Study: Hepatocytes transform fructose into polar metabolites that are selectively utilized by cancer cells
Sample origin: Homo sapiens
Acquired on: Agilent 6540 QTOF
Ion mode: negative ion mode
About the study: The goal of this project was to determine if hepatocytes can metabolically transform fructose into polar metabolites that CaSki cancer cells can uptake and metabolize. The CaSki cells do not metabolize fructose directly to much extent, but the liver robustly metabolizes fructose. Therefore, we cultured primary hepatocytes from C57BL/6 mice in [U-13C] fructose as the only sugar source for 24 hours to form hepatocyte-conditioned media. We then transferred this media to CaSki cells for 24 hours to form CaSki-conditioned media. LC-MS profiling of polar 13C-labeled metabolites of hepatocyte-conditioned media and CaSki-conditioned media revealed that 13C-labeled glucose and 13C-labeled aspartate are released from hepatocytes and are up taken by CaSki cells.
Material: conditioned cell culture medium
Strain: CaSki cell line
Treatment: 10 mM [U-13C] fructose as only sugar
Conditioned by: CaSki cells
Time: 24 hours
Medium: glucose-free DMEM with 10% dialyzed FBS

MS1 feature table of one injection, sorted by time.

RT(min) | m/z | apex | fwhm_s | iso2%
1.91 | 157.124 | 9.1e2 | 13 | -
1.91 | 408.854 | 7.4e2 | 9 | -
1.91 | 673.773 | 5.8e2 | 6 | -
1.93 | 108.998 | 1.6e3 | 23 | -
1.93 | 178.845 | 8.5e2 | 20 | -
1.93 | 1116.633 | 6.5e2 | 13 | -
1.93 | 1132.614 | 6.5e2 | 25 | -
1.93 | 648.767 | 5.7e2 | 19 | -
1.93 | 880.700 | 5.7e2 | 6 | -
1.94 | 461.901 | 9.2e2 | 9 | -
1.94 | 308.123 | 6.4e2 | 7 | -
1.94 | 860.703 | 5.9e2 | 7 | -
1.94 | 1046.634 | 5.4e2 | 9 | -
1.94 | 463.896 | 5.4e2 | 12 | -
1.94 | 437.804 | 5.4e2 | 9 | -
1.98 | 388.976 | 1.0e3 | 7 | -
1.98 | 1052.639 | 1.0e3 | 32 | -
1.98 | 168.962 | 9.4e2 | 9 | -
1.98 | 176.847 | 5.8e2 | 8 | -
1.99 | 187.094 | 6.0e2 | 11 | -
1.99 | 340.911 | 6.0e2 | 6 | -
2.01 | 699.615 | 7.4e2 | 14 | -
2.01 | 135.954 | 6.6e2 | 8 | -
2.01 | 265.127 | 6.3e2 | 8 | -
2.01 | 107.937 | 5.8e2 | 6 | -
2.03 | 281.115 | 9.9e2 | 11 | -
2.03 | 1068.610 | 9.6e2 | 17 | -
2.03 | 381.210 | 7.2e2 | 16 | -
2.03 | 185.081 | 6.5e2 | 13 | -
2.04 | 338.910 | 1.2e3 | 56 | -
2.04 | 281.251 | 1.0e3 | 33 | -
2.04 | 91.054 | 6.2e2 | 10 | -
2.04 | 673.762 | 6.0e2 | 8 | -
2.04 | 314.030 | 5.9e2 | 8 | -
2.06 | 227.205 | 1.3e3 | 15 | -
2.06 | 461.892 | 8.0e2 | 7 | -
2.06 | 202.051 | 7.0e2 | 4 | -
2.06 | 169.097 | 5.8e2 | 10 | -
2.08 | 284.271 | 1.8e3 | 45 | -
2.08 | 494.973 | 1.4e3 | 28 | -
2.08 | 116.039 | 1.2e3 | 24 | -
2.08 | 1052.642 | 9.7e2 | 6 | -
2.09 | 105.936 | 1.1e3 | 10 | -
2.09 | 253.220 | 7.8e2 | 8 | -
2.09 | 322.981 | 6.0e2 | 6 | -
2.11 | 428.841 | 1.9e3 | 26 | -
2.11 | 91.025 | 1.4e3 | 26 | -
2.11 | 280.991 | 1.0e3 | 20 | -
2.11 | 89.017 | 9.0e2 | 11 | -
2.11 | 1030.651 | 8.3e2 | 27 | -
2.11 | 381.207 | 7.8e2 | 6 | -
2.11 | 88.013 | 7.0e2 | 4 | -
2.13 | 294.183 | 1.6e3 | 17 | -
2.13 | 149.008 | 1.1e3 | 19 | -
2.13 | 230.989 | 1.1e3 | 49 | -
2.13 | 856.678 | 1.1e3 | 25 | -
2.13 | 699.609 | 9.7e2 | 21 | -
2.13 | 422.977 | 5.7e2 | 9 | -
2.14 | 355.876 | 1.9e3 | 5 | -
2.14 | 840.706 | 1.8e3 | 33 | -
2.14 | 324.980 | 1.6e3 | 36 | -
2.14 | 288.899 | 1.6e3 | 15 | -
2.14 | 347.890 | 1.6e3 | 6 | -
2.14 | 375.870 | 1.4e3 | 6 | -
2.14 | 246.910 | 1.2e3 | 11 | -
2.14 | 367.886 | 1.1e3 | 5 | -
2.14 | 894.955 | 1.0e3 | 8 | -
2.14 | 339.201 | 9.2e2 | 22 | -
2.14 | 297.156 | 7.9e2 | 14 | -
2.16 | 200.945 | 1.9e3 | 73 | -
2.16 | 521.905 | 1.9e3 | 5 | -
2.16 | 415.936 | 1.8e3 | 4 | -
2.16 | 366.848 | 1.8e3 | 8 | -
2.16 | 472.815 | 1.7e3 | 9 | -
2.16 | 325.189 | 1.7e3 | 19 | -
2.16 | 513.917 | 1.6e3 | 4 | -
2.16 | 488.975 | 1.5e3 | 7 | -
2.16 | 150.098 | 1.5e3 | 21 | -
2.16 | 544.978 | 1.4e3 | 11 | -
2.16 | 644.955 | 1.4e3 | 8 | -
2.16 | 538.959 | 1.2e3 | 7 | -
2.16 | 260.885 | 1.2e3 | 12 | -
2.16 | 383.880 | 1.2e3 | 5 | -
2.16 | 438.973 | 1.2e3 | 16 | -
2.16 | 238.115 | 1.2e3 | 10 | -
2.16 | 189.947 | 1.0e3 | 10 | -
2.16 | 441.437 | 9.4e2 | 4 | -
2.16 | 694.958 | 9.1e2 | 12 | -
2.16 | 418.848 | 8.7e2 | 7 | -
2.16 | 794.961 | 8.1e2 | 13 | -
2.16 | 98.025 | 6.5e2 | 11 | -
2.18 | 237.125 | 1.8e3 | 11 | -
2.18 | 135.951 | 1.5e3 | 12 | -
2.18 | 98.968 | 1.4e3 | 5 | -
2.18 | 220.891 | 1.3e3 | 12 | -
2.18 | 544.971 | 1.2e3 | 45 | -
2.18 | 944.949 | 9.9e2 | 24 | -
2.18 | 514.288 | 8.1e2 | 9 | -
2.19 | 490.973 | 1.2e3 | 30 | -
2.19 | 381.199 | 1.1e3 | 7 | -
2.19 | 994.950 | 9.8e2 | 30 | -
2.21 | 143.036 | 1.6e3 | 7 | -
2.21 | 170.085 | 1.3e3 | 4 | -
2.21 | 228.001 | 8.3e2 | 10 | -
2.24 | 644.965 | 8.7e2 | 7 | -
2.24 | 501.031 | 8.4e2 | 7 | -
2.26 | 127.003 | 1.9e3 | 10 | -
2.26 | 170.994 | 1.1e3 | 4 | -
2.26 | 95.984 | 9.4e2 | 7 | -
2.26 | 214.835 | 6.9e2 | 21 | -
2.28 | 328.908 | 9.9e2 | 6 | -
2.28 | 230.045 | 7.7e2 | 6 | -
2.28 | 294.183 | 7.1e2 | 5 | -
2.28 | 455.030 | 7.1e2 | 7 | -
2.28 | 123.987 | 6.7e2 | 4 | -
2.29 | 461.044 | 1.9e3 | 8 | -
2.29 | 306.984 | 1.0e3 | 4 | -
2.29 | 477.017 | 8.8e2 | 4 | -
2.29 | 567.007 | 6.7e2 | 6 | -
2.29 | 546.834 | 6.1e2 | 13 | -
2.29 | 794.954 | 5.4e2 | 19 | -
2.31 | 428.837 | 1.0e3 | 26 | -
2.31 | 483.024 | 7.5e2 | 6 | -
2.31 | 387.180 | 6.2e2 | 8 | -
2.31 | 150.134 | 5.8e2 | 5 | -
2.33 | 280.985 | 6.4e2 | 8 | -
2.33 | 944.937 | 5.7e2 | 8 | -
2.34 | 272.983 | 6.1e2 | 8 | -
2.36 | 162.959 | 1.8e3 | 9 | -
2.36 | 133.018 | 1.1e3 | 11 | -
2.36 | 111.006 | 8.5e2 | 6 | -
2.38 | 227.204 | 8.4e2 | 15 | -
2.38 | 628.772 | 7.3e2 | 14 | -
2.38 | 105.036 | 5.6e2 | 8 | -
2.39 | 230.994 | 1.2e3 | 9 | -
2.39 | 324.977 | 1.2e3 | 7 | -
2.39 | 117.054 | 9.7e2 | 12 | -
2.39 | 326.856 | 9.0e2 | 21 | -
2.39 | 176.038 | 8.3e2 | 12 | -
2.39 | 206.913 | 7.7e2 | 12 | -
2.39 | 212.837 | 7.7e2 | 12 | -
2.39 | 346.052 | 7.3e2 | 8 | -
2.39 | 962.645 | 6.5e2 | 13 | -
2.39 | 88.041 | 6.4e2 | 5 | -
2.39 | 143.110 | 6.1e2 | 7 | -
2.41 | 262.070 | 1.6e3 | 12 | -
2.41 | 408.110 | 1.3e3 | 13 | -
2.41 | 105.938 | 1.2e3 | 38 | -
2.41 | 324.982 | 1.1e3 | 13 | -
2.41 | 172.043 | 8.8e2 | 7 | -
2.41 | 203.872 | 8.1e2 | 5 | -
2.41 | 479.205 | 7.4e2 | 10 | -
2.41 | 260.892 | 6.5e2 | 7 | -
2.41 | 330.904 | 6.5e2 | 10 | -
2.41 | 171.100 | 6.2e2 | 9 | -
2.41 | 71.013 | 6.1e2 | 9 | -
2.41 | 199.168 | 5.4e2 | 6 | -
2.43 | 102.993 | 1.4e3 | 57 | -
2.43 | 135.950 | 9.6e2 | 11 | -
2.43 | 272.922 | 6.2e2 | 8 | -
2.43 | 107.936 | 6.1e2 | 22 | -
2.44 | 130.053 | 1.8e3 | 18 | -
2.44 | 196.941 | 1.1e3 | 24 | -
2.44 | 428.841 | 8.9e2 | 13 | -
2.44 | 290.104 | 8.1e2 | 10 | -
2.44 | 123.062 | 8.0e2 | 25 | -
2.44 | 856.679 | 7.1e2 | 21 | -
2.44 | 1068.617 | 5.8e2 | 13 | -
2.44 | 824.727 | 5.5e2 | 12 | -
2.46 | 440.861 | 1.1e3 | 14 | -
2.46 | 98.965 | 7.4e2 | 14 | -
2.46 | 338.966 | 6.7e2 | 7 | -
2.48 | 280.989 | 9.3e2 | 17 | -
2.48 | 538.785 | 7.0e2 | 18 | -
2.48 | 257.944 | 6.3e2 | 9 | -
2.49 | 145.076 | 1.4e3 | 26 | -
2.49 | 165.043 | 1.3e3 | 12 | -
2.49 | 432.816 | 1.0e3 | 24 | -
2.49 | 400.116 | 7.2e2 | 14 | -
2.49 | 149.013 | 7.1e2 | 7 | -
2.49 | 488.963 | 5.5e2 | 13 | -
2.51 | 149.006 | 1.0e3 | 25 | -
2.51 | 260.110 | 9.6e2 | 4 | -
2.51 | 167.962 | 9.6e2 | 7 | -
2.51 | 169.097 | 9.0e2 | 7 | -
2.51 | 388.971 | 6.5e2 | 18 | -
2.51 | 282.111 | 5.8e2 | 11 | -
2.53 | 261.113 | 1.5e3 | 8 | -
2.53 | 263.118 | 1.2e3 | 5 | -
2.53 | 230.990 | 9.3e2 | 17 | -
2.53 | 440.869 | 7.6e2 | 8 | -
2.53 | 578.789 | 7.1e2 | 7 | -
2.53 | 694.964 | 5.4e2 | 7 | -
2.54 | 166.019 | 1.5e3 | 5 | -
2.54 | 334.102 | 1.3e3 | 19 | -
2.54 | 220.888 | 9.9e2 | 9 | -
2.54 | 117.960 | 8.6e2 | 28 | -
2.54 | 157.125 | 7.5e2 | 21 | -
2.56 | 117.051 | 1.0e3 | 15 | -
2.56 | 57.058 | 9.9e2 | 32 | -
2.56 | 335.097 | 9.6e2 | 10 | -
2.56 | 340.907 | 7.1e2 | 13 | -
2.58 | 272.923 | 9.2e2 | 22 | -
2.58 | 238.928 | 7.0e2 | 19 | -
2.58 | 103.149 | 6.5e2 | 14 | -
2.58 | 241.222 | 6.5e2 | 18 | -
2.58 | 180.994 | 6.2e2 | 8 | -
2.58 | 413.083 | 6.0e2 | 5 | -
2.58 | 68.995 | 5.5e2 | 18 | -
2.59 | 162.958 | 1.8e3 | 19 | -
2.59 | 72.970 | 1.6e3 | 6 | -
2.59 | 105.047 | 1.6e3 | 9 | -
2.59 | 289.106 | 1.2e3 | 18 | -
2.59 | 239.138 | 6.4e2 | 10 | -
2.59 | 199.172 | 5.4e2 | 10 | -
2.61 | 238.981 | 1.2e3 | 20 | -
2.61 | 538.980 | 9.5e2 | 21 | -
2.61 | 762.612 | 6.3e2 | 9 | -
2.61 | 203.869 | 6.0e2 | 19 | -
2.63 | 204.069 | 1.9e3 | 11 | -
2.63 | 153.054 | 1.6e3 | 19 | -
2.63 | 501.035 | 1.4e3 | 15 | -
2.63 | 411.043 | 1.3e3 | 19 | -
2.63 | 161.953 | 8.6e2 | 11 | -
2.63 | 202.064 | 8.0e2 | 5 | -
2.63 | 622.975 | 7.8e2 | 17 | -
2.64 | 457.074 | 1.2e3 | 9 | -
2.64 | 473.045 | 1.2e3 | 21 | -
2.64 | 704.217 | 7.9e2 | 11 | -
2.64 | 281.249 | 7.2e2 | 11 | -
2.64 | 358.114 | 5.7e2 | 4 | -
2.66 | 703.219 | 1.8e3 | 12 | -
2.66 | 457.068 | 1.3e3 | 13 | -
2.66 | 273.128 | 1.1e3 | 7 | -
2.66 | 725.201 | 9.5e2 | 13 | -
2.66 | 253.220 | 7.1e2 | 16 | -
2.66 | 355.082 | 6.9e2 | 5 | -
2.68 | 495.015 | 1.4e3 | 12 | -
2.68 | 280.986 | 9.9e2 | 33 | -
2.68 | 544.973 | 9.5e2 | 51 | -
2.68 | 517.011 | 8.7e2 | 10 | -
2.68 | 490.966 | 8.6e2 | 36 | -
2.68 | 538.992 | 8.0e2 | 9 | -
2.68 | 994.946 | 7.5e2 | 39 | -
2.68 | 290.996 | 7.2e2 | 6 | -
2.68 | 706.956 | 6.5e2 | 9 | -
2.68 | 694.954 | 6.2e2 | 14 | -
2.68 | 417.060 | 6.2e2 | 9 | -
2.68 | 152.001 | 5.7e2 | 6 | -
2.68 | 211.000 | 5.4e2 | 8 | -
2.68 | 376.084 | 5.4e2 | 6 | -
2.69 | 227.207 | 7.6e2 | 12 | -
2.69 | 747.182 | 7.5e2 | 11 | -
2.69 | 304.876 | 6.0e2 | 11 | -
2.69 | 121.034 | 5.7e2 | 8 | -
2.71 | 135.952 | 9.4e2 | 13 | -
2.71 | 175.551 | 8.9e2 | 8 | -
2.71 | 726.208 | 6.7e2 | 8 | -
2.73 | 284.269 | 1.4e3 | 11 | -
2.73 | 95.982 | 1.2e3 | 39 | -
2.73 | 325.188 | 1.1e3 | 33 | -
2.73 | 230.138 | 8.6e2 | 8 | -
2.73 | 472.816 | 7.6e2 | 8 | -
2.73 | 699.610 | 7.5e2 | 31 | -
2.73 | 241.219 | 6.0e2 | 25 | -
2.74 | 220.891 | 1.6e3 | 28 | -
2.74 | 160.063 | 1.1e3 | 13 | -
2.74 | 214.837 | 8.7e2 | 22 | -
2.74 | 288.898 | 8.7e2 | 27 | -
2.74 | 206.052 | 8.4e2 | 12 | -
2.74 | 522.806 | 6.9e2 | 23 | -
2.74 | 168.961 | 6.1e2 | 8 | -
2.76 | 744.939 | 7.3e2 | 16 | -
2.76 | 152.007 | 6.9e2 | 6 | -
2.76 | 136.042 | 6.7e2 | 10 | -
2.76 | 388.978 | 5.9e2 | 7 | -
2.78 | 707.192 | 7.2e2 | 19 | -
2.79 | 276.033 | 1.1e3 | 12 | -
2.79 | 195.069 | 1.0e3 | 16 | -
2.79 | 180.060 | 9.7e2 | 5 | -
2.79 | 428.842 | 9.6e2 | 14 | -
2.79 | 304.872 | 7.5e2 | 5 | -
2.79 | 161.953 | 7.3e2 | 6 | -
2.81 | 221.012 | 9.1e2 | 10 | -
2.81 | 149.006 | 7.8e2 | 19 | -
2.81 | 687.210 | 6.8e2 | 21 | -
2.81 | 199.170 | 6.6e2 | 9 | -
2.81 | 133.026 | 6.5e2 | 9 | -
2.81 | 199.072 | 6.2e2 | 5 | -
2.81 | 114.018 | 6.0e2 | 9 | -
2.81 | 343.099 | 5.6e2 | 6 | -
2.83 | 184.076 | 1.4e3 | 9 | -
2.83 | 74.024 | 1.0e3 | 9 | -
2.83 | 118.032 | 7.6e2 | 12 | -
2.83 | 461.897 | 7.6e2 | 4 | -
2.84 | 348.871 | 1.6e3 | 51 | -
2.84 | 148.004 | 8.8e2 | 10 | -
2.84 | 87.011 | 5.6e2 | 12 | -
2.84 | 644.957 | 5.5e2 | 8 | -
2.86 | 383.110 | 1.2e3 | 11 | -
2.86 | 288.114 | 8.5e2 | 15 | -
2.86 | 426.847 | 7.7e2 | 16 | -
2.86 | 115.075 | 6.6e2 | 9 | -
2.88 | 227.035 | 1.3e3 | 18 | -
2.88 | 230.988 | 1.3e3 | 25 | -
2.88 | 667.197 | 1.2e3 | 17 | -
2.88 | 256.095 | 6.0e2 | 9 | -
2.88 | 196.012 | 5.6e2 | 9 | -
2.89 | 123.992 | 1.8e3 | 10 | -
2.89 | 417.076 | 1.1e3 | 10 | -
2.89 | 73.026 | 9.4e2 | 7 | -
2.89 | 294.181 | 8.3e2 | 33 | -
2.91 | 762.612 | 9.1e2 | 26 | -
2.91 | 212.842 | 7.8e2 | 8 | -
2.91 | 282.988 | 5.9e2 | 10 | -
2.93 | 127.900 | 6.5e2 | 9 | -
2.93 | 644.747 | 5.7e2 | 17 | -
2.94 | 426.841 | 1.1e3 | 52 | -
2.94 | 538.784 | 9.2e2 | 18 | -
2.94 | 699.613 | 7.3e2 | 22 | -
2.94 | 157.126 | 6.5e2 | 13 | -
2.96 | 106.006 | 1.6e3 | 86 | -
2.96 | 326.855 | 1.2e3 | 29 | -
2.96 | 432.821 | 1.1e3 | 31 | -
2.96 | 472.812 | 9.0e2 | 33 | -
2.96 | 134.048 | 8.2e2 | 8 | -
2.96 | 281.250 | 7.7e2 | 15 | -
2.96 | 98.964 | 5.9e2 | 14 | -
2.98 | 135.949 | 9.8e2 | 15 | -
2.98 | 350.124 | 9.6e2 | 10 | -
2.98 | 161.950 | 9.0e2 | 24 | -
2.98 | 490.974 | 7.2e2 | 8 | -
2.98 | 95.060 | 6.6e2 | 4 | -
2.98 | 554.755 | 5.9e2 | 8 | -
2.99 | 366.850 | 9.4e2 | 46 | -
2.99 | 304.067 | 8.7e2 | 6 | -
2.99 | 99.008 | 5.9e2 | 9 | -
2.99 | 339.206 | 5.8e2 | 7 | -
3.01 | 260.889 | 9.7e2 | 28 | -
3.01 | 304.872 | 8.9e2 | 15 | -
3.01 | 196.939 | 8.8e2 | 22 | -
3.03 | 328.910 | 1.1e3 | 7 | -
3.03 | 167.965 | 9.9e2 | 12 | -
3.03 | 169.100 | 8.6e2 | 23 | -
3.03 | 145.111 | 7.1e2 | 7 | -
3.03 | 133.012 | 6.7e2 | 9 | -
3.03 | 304.878 | 6.6e2 | 11 | -
3.03 | 71.014 | 6.2e2 | 13 | -
3.03 | 381.200 | 5.9e2 | 7 | -
3.03 | 330.900 | 5.8e2 | 7 | -
3.04 | 461.899 | 8.7e2 | 16 | -
3.06 | 107.049 | 8.5e2 | 11 | -
3.06 | 311.169 | 7.3e2 | 21 | -
3.06 | 448.790 | 6.3e2 | 6 | -
3.06 | 170.997 | 5.7e2 | 20 | -
3.08 | 562.877 | 1.7e3 | 100 | -
3.08 | 117.050 | 1.2e3 | 23 | -
3.08 | 428.838 | 9.6e2 | 18 | -
3.08 | 121.037 | 8.0e2 | 4 | -
3.08 | 107.934 | 6.9e2 | 23 | -
3.08 | 311.175 | 6.8e2 | 20 | -
3.08 | 206.046 | 5.9e2 | 9 | -
3.09 | 119.036 | 1.6e3 | 12 | -
3.11 | 155.006 | 1.3e3 | 8 | -
3.11 | 123.051 | 8.4e2 | 10 | -
3.11 | 169.096 | 6.4e2 | 7 | -
3.13 | 149.048 | 1.5e3 | 13 | -
3.13 | 324.985 | 1.1e3 | 9 | -
3.14 | 302.004 | 1.2e3 | 6 | -
3.14 | 116.036 | 9.0e2 | 8 | -
3.14 | 260.895 | 7.5e2 | 9 | -
3.14 | 483.888 | 6.5e2 | 6 | -
3.14 | 126.907 | 5.7e2 | 17 | -
3.16 | 155.012 | 1.6e3 | 9 | -
3.16 | 393.901 | 6.7e2 | 8 | -
3.16 | 417.915 | 5.4e2 | 12 | -
3.18 | 295.980 | 1.0e3 | 10 | -
3.18 | 644.965 | 7.1e2 | 15 | -
3.18 | 281.253 | 7.0e2 | 9 | -
3.18 | 484.960 | 6.0e2 | 5 | -
3.18 | 460.937 | 5.7e2 | 8 | -
3.18 | 111.013 | 5.6e2 | 13 | -
3.19 | 377.919 | 6.0e2 | 19 | -
3.21 | 229.992 | 9.5e2 | 5 | -
3.21 | 219.083 | 8.8e2 | 6 | -
3.21 | 363.024 | 7.7e2 | 18 | -
3.21 | 272.980 | 5.7e2 | 10 | -
3.21 | 194.871 | 5.5e2 | 15 | -
3.23 | 230.993 | 1.1e3 | 15 | -
3.23 | 218.050 | 8.3e2 | 13 | -
3.23 | 328.910 | 7.5e2 | 7 | -
3.23 | 725.029 | 6.7e2 | 11 | -
3.24 | 342.602 | 1.4e3 | 12 | -
3.24 | 474.051 | 8.2e2 | 14 | -
3.24 | 203.870 | 8.1e2 | 29 | -
3.24 | 157.123 | 7.4e2 | 23 | -
3.24 | 422.980 | 7.1e2 | 24 | -
3.24 | 644.975 | 6.3e2 | 8 | -
3.24 | 876.066 | 6.1e2 | 10 | -
3.26 | 490.024 | 1.1e3 | 13 | -
